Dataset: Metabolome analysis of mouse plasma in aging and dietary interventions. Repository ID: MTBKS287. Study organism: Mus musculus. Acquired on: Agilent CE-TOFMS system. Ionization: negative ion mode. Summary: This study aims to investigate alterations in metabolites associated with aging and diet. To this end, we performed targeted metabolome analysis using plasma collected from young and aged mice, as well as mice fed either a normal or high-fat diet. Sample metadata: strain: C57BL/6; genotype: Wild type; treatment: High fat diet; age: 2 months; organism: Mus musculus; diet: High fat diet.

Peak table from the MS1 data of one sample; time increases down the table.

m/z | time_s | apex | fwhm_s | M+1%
61.090 | 1107 | 3.2e3 | 15 | -
682.024 | 1107 | 1.6e3 | 20 | -
60.736 | 1108 | 3.1e3 | 8 | -
60.763 | 1108 | 2.9e3 | 5 | -
120.920 | 1108 | 2.7e3 | 6 | -
61.281 | 1108 | 2.1e3 | 5 | -
118.331 | 1109 | 2.0e3 | 5 | -
92.593 | 1109 | 1.6e3 | 6 | -
344.977 | 1110 | 1.6e3 | 83 | -
119.803 | 1111 | 8.5e3 | 6 | -
60.310 | 1111 | 5.3e3 | 6 | -
120.613 | 1111 | 3.6e3 | 4 | -
124.035 | 1111 | 1.6e3 | 5 | -
59.814 | 1112 | 9.8e3 | 4 | -
61.573 | 1112 | 1.6e3 | 5 | -
118.921 | 1113 | 1.9e3 | 5 | -
61.308 | 1113 | 2.0e3 | 7 | -
66.000 | 1113 | 1.4e3 | 8 | -
121.227 | 1114 | 2.3e3 | 6 | -
61.263 | 1114 | 2.1e3 | 6 | -
61.591 | 1114 | 1.6e3 | 6 | -
92.133 | 1115 | 1.0e4 | 17 | -
89.024 | 1115 | 1.5e3 | 23 | -
120.173 | 1115 | 7.4e3 | 10 | -
60.785 | 1115 | 2.8e3 | 6 | -
121.304 | 1116 | 2.0e3 | 7 | -
118.755 | 1116 | 1.8e3 | 6 | -
121.695 | 1116 | 1.5e3 | 7 | -
121.778 | 1116 | 1.5e3 | 7 | -
120.203 | 1117 | 7.2e3 | 3 | -
92.147 | 1117 | 1.0e4 | 9 | -
61.090 | 1117 | 3.1e3 | 4 | -
60.759 | 1117 | 2.9e3 | 6 | -
194.984 | 1117 | 2.8e3 | 54 | -
92.593 | 1118 | 1.6e3 | 5 | -
118.958 | 1118 | 1.5e3 | 8 | -
58.651 | 1119 | 3.8e3 | 6 | -
118.768 | 1119 | 1.7e3 | 7 | -
62.027 | 1119 | 2.4e3 | 9 | -
60.727 | 1120 | 3.2e3 | 6 | -
